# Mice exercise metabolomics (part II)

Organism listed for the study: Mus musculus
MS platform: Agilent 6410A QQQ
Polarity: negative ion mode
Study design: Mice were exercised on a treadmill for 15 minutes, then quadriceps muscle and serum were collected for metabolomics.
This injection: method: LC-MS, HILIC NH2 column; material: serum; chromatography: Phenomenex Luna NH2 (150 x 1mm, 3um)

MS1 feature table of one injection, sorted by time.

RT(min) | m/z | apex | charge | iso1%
16.14 | 176.062 | 1.1e3 | - | -
16.14 | 433.313 | 1.0e3 | - | -
16.14 | 143.124 | 9.5e2 | - | -
16.14 | 136.951 | 9.1e2 | - | -
16.16 | 115.084 | 1.7e3 | - | -
16.16 | 433.303 | 9.5e2 | - | -
16.16 | 174.981 | 8.9e2 | - | -
16.16 | 143.118 | 8.4e2 | - | -
16.16 | 141.026 | 7.1e2 | - | -
16.18 | 160.859 | 2.0e3 | - | -
16.18 | 257.836 | 9.9e2 | - | -
16.18 | 136.039 | 8.4e2 | - | -
16.19 | 155.013 | 1.3e3 | - | -
16.19 | 190.988 | 1.0e3 | - | -
16.19 | 240.021 | 9.7e2 | - | -
16.19 | 159.030 | 8.4e2 | - | -
16.21 | 116.017 | 1.8e3 | - | -
16.21 | 74.033 | 1.3e3 | - | -
16.23 | 386.983 | 1.7e3 | - | -
16.23 | 712.138 | 8.4e2 | - | -
16.23 | 317.992 | 7.0e2 | - | -
16.24 | 162.856 | 1.9e3 | - | -
16.24 | 74.039 | 1.2e3 | - | -
16.26 | 318.996 | 2.0e3 | - | -
16.26 | 680.121 | 7.4e2 | - | -
16.28 | 210.946 | 1.2e3 | - | -
16.31 | 488.950 | 7.8e2 | - | -
16.31 | 540.935 | 7.1e2 | - | -
16.33 | 157.128 | 1.6e3 | - | -
16.33 | 365.006 | 1.4e3 | - | -
16.33 | 480.974 | 1.1e3 | - | -
16.33 | 354.961 | 9.8e2 | - | -
16.33 | 334.954 | 9.4e2 | - | -
16.33 | 423.072 | 9.0e2 | - | -
16.33 | 390.997 | 8.1e2 | - | -
16.33 | 180.994 | 7.3e2 | - | -
16.33 | 449.001 | 7.3e2 | - | -
16.34 | 192.993 | 2.2e3 | - | -
16.34 | 462.955 | 2.1e3 | - | -
16.34 | 328.955 | 2.0e3 | - | -
